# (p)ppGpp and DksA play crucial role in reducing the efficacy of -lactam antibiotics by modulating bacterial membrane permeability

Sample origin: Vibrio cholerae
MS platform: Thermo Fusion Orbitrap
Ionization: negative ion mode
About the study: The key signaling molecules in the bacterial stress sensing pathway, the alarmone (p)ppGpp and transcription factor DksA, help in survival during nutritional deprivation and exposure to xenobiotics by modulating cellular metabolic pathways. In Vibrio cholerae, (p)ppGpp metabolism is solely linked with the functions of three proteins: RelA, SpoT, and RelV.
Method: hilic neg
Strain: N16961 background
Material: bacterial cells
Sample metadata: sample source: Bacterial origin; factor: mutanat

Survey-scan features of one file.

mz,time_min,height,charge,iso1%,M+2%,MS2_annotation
410.2214,1.08,2.6e6,1,22,29,
403.3063,1.08,2.5e6,1,22,-,
557.4784,1.08,2.5e6,1,34,-,
269.2123,1.08,2.4e6,1,15,-,
420.2503,1.08,1.9e6,1,19,3,
225.1861,1.08,1.2e6,1,13,-,C14H25O2-
400.3066,1.08,1.2e6,1,21,-,
667.4212,1.08,8.6e5,1,44,-,
641.4056,1.08,8.2e5,1,41,-,
301.1663,1.08,7.8e5,-,-,-,
361.1873,1.08,7.5e5,1,11,-,
602.4538,1.08,6.0e5,1,36,-,
669.4380,1.08,4.1e5,1,50,-,
390.2394,1.08,3.9e5,-,-,-,
325.1788,1.08,2.7e5,-,-,-,
347.1717,1.08,2.0e5,-,-,-,
255.1950,1.08,1.6e5,-,-,-,
415.3063,1.08,1.5e5,-,-,-,
473.2182,1.11,3.1e7,1,29,5,
459.2026,1.11,4.3e6,1,26,-,
449.1737,1.11,2.3e6,1,24,29,
456.2029,1.11,1.7e6,1,25,-,
361.2597,1.11,1.5e6,1,20,-,C19H37O6-
199.1704,1.11,5.1e5,1,10,-,
239.0597,1.11,4.2e5,-,-,-,
241.1810,1.11,4.1e5,-,-,-,
293.1759,1.11,3.2e5,1,19,-,
243.1966,1.11,2.8e5,-,-,-,
197.1547,1.11,1.7e5,-,-,-,
358.2965,1.11,1.7e5,-,-,-,
515.2650,1.11,1.3e5,-,-,-,
347.2440,1.11,1.2e5,-,-,-,
299.2592,1.11,1.2e5,-,-,-,
267.1967,1.11,1.0e5,-,-,-,
277.1810,1.11,9.4e4,-,-,-,
575.2860,1.11,8.4e4,-,-,-,
137.0243,1.11,7.4e4,-,-,-,
213.1861,1.11,7.1e4,-,-,-,
215.1653,1.14,3.4e5,-,-,-,
223.0285,1.14,1.9e5,-,-,-,
171.1390,1.14,1.5e5,-,-,-,
302.2339,1.14,1.5e5,-,-,-,
395.3166,1.14,1.0e5,-,-,-,
489.2128,1.14,9.3e4,1,32,-,
435.2334,1.14,7.6e4,-,-,-,
270.2077,1.14,7.1e4,-,-,-,
509.2884,1.17,2.2e6,1,27,-,
165.0407,1.17,3.7e5,-,-,-,
157.1233,1.17,3.3e5,-,-,-,
151.0399,1.17,2.5e5,-,-,-,
437.2406,1.17,2.3e5,-,-,-,
213.1497,1.17,1.7e5,-,-,-,
511.3042,1.17,1.3e5,-,-,-,
483.2728,1.20,3.1e6,1,24,4,LPG 16:0; C22H45O9P [M-H]-
481.2573,1.20,1.6e6,1,23,-,LPG 16:1; C22H43O9P [M-H]-
129.0555,1.20,5.8e5,-,-,-,
134.8945,1.20,3.2e5,-,-,-,
253.1448,1.20,2.3e5,-,-,-,C14H21O4-
121.0293,1.20,2.2e5,1,6,-,
144.0453,1.20,1.2e5,-,-,-,
135.0450,1.20,1.0e5,-,-,-,
136.8915,1.20,1.0e5,-,-,-,
163.0763,1.20,9.5e4,-,-,-,
445.1869,1.20,6.5e4,-,-,-,
187.1339,1.23,1.1e5,-,-,-,
527.3703,1.23,9.7e4,-,-,-,
369.2202,1.23,6.8e4,-,-,-,
260.0600,1.26,2.3e5,-,-,-,
115.0399,1.26,2.2e5,-,-,-,
149.0606,1.26,7.4e4,-,-,-,
285.1263,1.26,6.8e4,1,17,-,
422.3278,1.29,5.8e6,1,27,4,
450.3589,1.29,3.4e6,1,30,4,
686.4769,1.29,2.9e6,1,42,-,
408.3121,1.29,2.6e6,1,26,-,
436.3434,1.29,1.6e6,1,28,-,C26H46NO4-
660.4612,1.29,6.7e5,1,39,-,
394.2964,1.29,6.5e5,-,-,-,
405.3126,1.29,4.3e5,-,-,-,
433.3437,1.29,3.0e5,-,-,-,
658.4456,1.29,2.1e5,-,-,-,PE 30:2; C35H66NO8P [M-H]-
398.2833,1.29,1.3e5,-,-,-,
229.0289,1.29,1.2e5,-,-,-,
297.1345,1.29,1.0e5,-,-,-,
419.3284,1.29,1.0e5,-,-,-,
435.2519,1.29,9.3e4,1,23,-,
426.3145,1.29,8.0e4,-,-,-,
211.0104,1.29,7.4e4,-,-,-,
171.1026,1.29,7.1e4,-,-,-,
165.0556,1.29,6.3e4,-,-,-,
688.4922,1.32,2.2e6,1,39,8,
714.5080,1.32,1.8e6,1,42,7,PE 34:2; C39H74NO8P [M-H]-
662.4779,1.32,2.1e5,1,39,9,
128.0174,1.32,6.9e4,1,18,-,
409.2363,1.32,6.3e4,1,25,-,
398.2662,1.35,1.5e5,1,20,-,
384.2506,1.35,1.5e5,1,21,-,
487.3058,1.38,3.1e5,1,27,30,
127.0399,1.38,2.8e5,1,7,-,C6H7O3-
285.1821,1.38,1.6e5,1,15,-,C14H25N2O4-
271.1665,1.38,1.6e5,1,15,-,
600.3901,1.38,1.4e5,1,35,30,
149.0276,1.38,1.2e5,-,-,-,
217.0031,1.38,1.1e5,-,-,-,
243.1715,1.38,1.1e5,1,12,-,C12H23N2O3-
83.0500,1.38,6.5e4,-,-,-,
374.2218,1.41,5.2e5,1,20,30,
142.9750,1.41,3.0e5,1,3,8,
87.0086,1.41,2.6e5,1,4,-,
261.1377,1.41,1.8e5,1,10,33,
147.0661,1.41,1.0e5,-,-,-,
115.0763,1.41,7.4e4,-,-,-,
128.9594,1.41,6.2e4,-,-,-,
127.0011,1.44,8.1e4,-,-,-,
197.8079,1.50,2.8e5,-,-,-,
195.8108,1.50,2.1e5,-,-,-,
116.9284,1.50,1.6e5,-,-,-,
257.8193,1.50,1.3e5,-,-,-,
199.8050,1.50,1.3e5,-,-,-,
255.8222,1.50,1.2e5,-,-,-,
125.0355,1.50,1.2e5,-,-,-,
153.8685,1.50,8.5e4,-,-,-,
134.8945,1.53,7.7e5,-,-,-,
160.8419,1.53,4.1e5,-,-,-,
162.8390,1.53,4.1e5,-,-,-,
293.0548,1.53,2.7e5,1,11,30,
162.8422,1.53,1.3e5,-,-,-,
94.9249,1.53,1.3e5,-,-,-,
164.8360,1.53,1.2e5,-,-,-,
258.7643,1.53,1.2e5,-,-,-,
332.6970,1.53,1.2e5,-,-,-,
332.0592,1.53,1.2e5,1,12,34,
339.2001,1.53,1.1e5,1,18,-,
334.6942,1.53,9.5e4,-,-,-,
325.1845,1.53,9.2e4,1,24,-,
182.8345,1.53,9.1e4,-,-,-,
256.7672,1.53,8.5e4,-,-,-,
135.8946,1.53,8.1e4,-,-,-,
260.7615,1.53,6.3e4,-,-,-,
330.6999,1.53,6.3e4,-,-,-,
136.8915,1.56,2.3e5,-,-,-,
92.9278,1.56,1.8e5,-,-,-,
330.0976,1.56,1.5e5,1,13,28,
277.0598,1.56,1.5e5,1,11,35,
164.8394,1.56,1.1e5,-,-,-,
220.9711,1.56,1.0e5,-,-,-,
719.4875,1.56,9.1e4,1,43,10,PG 32:1; C38H73O10P [M-H]-
184.8315,1.56,8.4e4,-,-,-,
309.0843,1.59,9.6e5,1,13,1,C12H13N4O6-
108.9018,1.59,9.0e5,-,-,-,
110.8988,1.59,6.2e5,-,-,-,
345.0609,1.59,2.6e5,1,12,31,C12H14ClN4O6-
112.8959,1.59,9.4e4,-,-,-,
365.2466,1.65,9.6e4,-,-,-,
298.0701,1.73,8.7e4,1,11,34,
111.0198,1.79,2.1e6,1,5,2,C4H3N2O2-
137.0355,1.97,7.6e4,-,-,-,C6H5N2O2-
478.2941,2.03,4.9e5,1,26,3,LPE 18:1; C23H46NO7P [M-H]-
452.2784,2.09,4.9e5,1,23,-,LPE 16:0; C21H44NO7P [M-H]-
449.1739,2.09,7.3e4,1,26,33,
450.2628,2.12,3.8e5,1,21,-,LPE 16:1; C21H42NO7P [M-H]-
695.3331,2.15,1.0e5,-,-,-,
695.9987,2.15,7.6e4,-,-,-,
694.0018,2.15,7.2e4,-,-,-,
838.0065,2.18,1.7e5,1,47,48,
836.0095,2.18,1.1e5,1,79,-,
837.3408,2.18,8.7e4,1,28,84,
498.9907,2.18,6.5e4,-,-,-,
410.2218,2.21,1.0e5,1,20,29,
838.6723,2.21,7.7e4,3,107,-,
838.5057,2.21,7.4e4,2,111,-,
837.5074,2.24,7.9e4,-,-,-,
836.6752,2.27,8.5e4,-,-,-,
301.9828,2.27,7.6e4,-,-,-,
197.9732,2.30,1.3e5,-,-,-,
694.6674,2.30,8.6e4,1,17,69,
70.9459,2.33,6.0e5,-,-,-,
140.9757,2.33,5.5e5,-,-,-,
142.9728,2.33,5.4e5,-,-,-,
72.9429,2.33,5.0e5,-,-,-,
87.9724,2.33,2.8e5,-,-,-,
195.9761,2.33,2.6e5,-,-,-,
125.9462,2.33,2.0e5,-,-,-,
193.9791,2.33,1.9e5,-,-,-,
89.9695,2.33,1.9e5,-,-,-,
123.9491,2.33,1.9e5,-,-,-,
144.9698,2.33,1.8e5,-,-,-,
94.9903,2.33,1.4e5,-,-,-,
74.9400,2.33,9.3e4,-,-,-,
462.9896,2.33,9.2e4,1,36,57,
329.4829,2.33,8.3e4,-,-,-,
328.4844,2.33,7.2e4,-,-,-,
108.9196,2.33,7.1e4,-,-,-,
127.9432,2.33,6.8e4,-,-,-,
303.9798,2.33,6.7e4,-,-,-,
330.4815,2.33,6.6e4,-,-,-,
106.9226,2.33,6.5e4,-,-,-,
409.9863,2.33,6.2e4,1,39,-,
80.9747,2.36,2.4e5,-,-,-,
82.9717,2.36,1.1e5,-,-,-,
